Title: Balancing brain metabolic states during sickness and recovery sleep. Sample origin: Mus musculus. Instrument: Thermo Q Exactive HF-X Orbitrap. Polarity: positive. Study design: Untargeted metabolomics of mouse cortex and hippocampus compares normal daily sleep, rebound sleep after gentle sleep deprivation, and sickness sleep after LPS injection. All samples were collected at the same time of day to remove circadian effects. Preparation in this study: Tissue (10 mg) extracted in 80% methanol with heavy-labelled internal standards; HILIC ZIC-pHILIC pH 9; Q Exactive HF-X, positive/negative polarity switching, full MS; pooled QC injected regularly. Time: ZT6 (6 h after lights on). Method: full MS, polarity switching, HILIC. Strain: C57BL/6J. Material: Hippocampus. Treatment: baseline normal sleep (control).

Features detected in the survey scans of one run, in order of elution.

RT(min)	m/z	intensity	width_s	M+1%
10.02	459.901	4.8e6	11	6
10.02	116.010	1.6e6	6	-
10.04	324.058	5.1e6	8	-
10.04	140.010	4.2e6	9	-
10.04	335.073	1.6e6	8	15
10.04	97.028	1.1e6	10	-
10.04	181.070	6.2e5	9	-
10.04	443.942	4.3e5	11	-
10.04	433.886	3.9e5	10	-
10.06	416.859	5.7e6	10	5
10.06	338.075	3.7e6	8	10
10.06	248.052	2.7e5	7	-
10.08	81.033	1.8e6	8	-
10.08	400.899	1.1e6	8	-
10.08	274.947	9.0e5	11	-
10.08	212.119	5.2e5	30	-
10.08	399.903	3.5e5	9	-
10.10	233.113	5.2e6	4	-
10.10	127.039	5.7e5	11	-
10.10	438.841	4.6e5	10	-
10.10	494.846	4.6e5	11	-
10.10	514.836	3.8e5	10	-
10.10	439.911	3.5e5	12	-
10.10	400.969	3.5e5	9	-
10.10	414.883	3.2e5	12	-
10.10	262.139	3.2e5	15	-
10.10	120.966	2.9e5	13	-
10.12	203.052	5.7e6	8	5
10.12	336.893	2.0e6	12	5
10.12	437.132	1.3e6	9	14
10.12	383.115	9.9e5	9	13
10.12	212.102	4.6e5	16	-
10.12	654.768	3.4e5	9	-
10.12	205.081	3.0e5	7	-
10.12	85.028	2.9e5	15	-
10.12	380.910	2.9e5	7	-
10.13	256.927	1.0e6	12	-
10.13	216.086	9.3e5	8	11
10.13	244.079	7.9e5	11	-
10.15	114.066	4.8e6	12	-
10.15	402.055	7.8e5	8	-
10.15	278.063	7.7e5	9	-
10.15	234.116	5.9e5	9	-
10.15	382.958	3.5e5	7	-
10.15	353.920	3.0e5	12	-
10.17	109.028	2.8e6	11	8
10.17	193.997	2.4e6	17	-
10.17	285.120	1.5e6	13	-
10.17	283.018	9.8e5	9	-
10.17	389.131	3.8e5	8	-
10.19	562.153	1.2e6	9	21
10.19	482.197	3.7e5	10	-
10.19	152.055	3.2e5	8	-
10.19	451.166	2.6e5	10	-
10.21	194.084	5.1e6	15	-
10.21	147.076	4.1e6	21	-
10.21	144.102	2.9e6	8	5
10.21	124.087	2.8e6	24	-
10.21	212.089	8.7e5	25	-
10.21	90.091	4.0e5	52	-
10.23	112.050	4.2e6	8	4
10.23	88.112	1.2e6	102	-
10.23	116.107	5.8e5	11	-
10.23	84.081	4.3e5	8	-
10.23	588.085	4.3e5	9	-
10.25	346.040	1.1e6	8	-
10.25	219.133	5.6e5	8	-
10.25	623.030	4.8e5	9	-
10.25	469.048	4.2e5	8	-
10.25	507.033	2.9e5	8	-
10.26	268.102	1.5e6	11	10
10.26	88.021	4.3e5	9	-
10.26	134.027	3.6e5	9	-
10.28	220.182	2.6e5	80	-
10.30	190.049	5.1e5	87	-
10.30	245.056	3.1e5	10	-
10.32	191.066	1.3e6	9	-
10.32	316.903	4.5e5	27	-
10.34	219.005	1.3e6	8	-
10.34	261.036	1.3e6	9	-
10.34	237.015	7.4e5	8	-
10.34	273.036	4.1e5	11	-
10.34	313.028	3.7e5	9	-
10.36	243.026	2.4e6	9	6
10.36	176.961	1.4e6	24	-
10.36	225.015	4.0e5	8	-
10.36	360.149	2.6e5	10	-
10.38	303.047	1.6e6	8	9
10.40	343.039	3.5e5	8	-
10.42	194.084	4.6e6	12	-
10.42	122.081	3.3e6	32	5
10.42	128.107	3.1e6	34	-
10.42	132.102	2.3e6	24	-
10.42	97.028	7.5e5	5	-
10.42	665.037	3.6e5	8	-
10.43	239.138	2.9e6	94	-
10.43	193.997	2.7e6	16	-
10.43	584.087	2.6e6	9	16
10.43	136.062	2.5e6	25	-
10.43	580.972	9.6e5	9	10
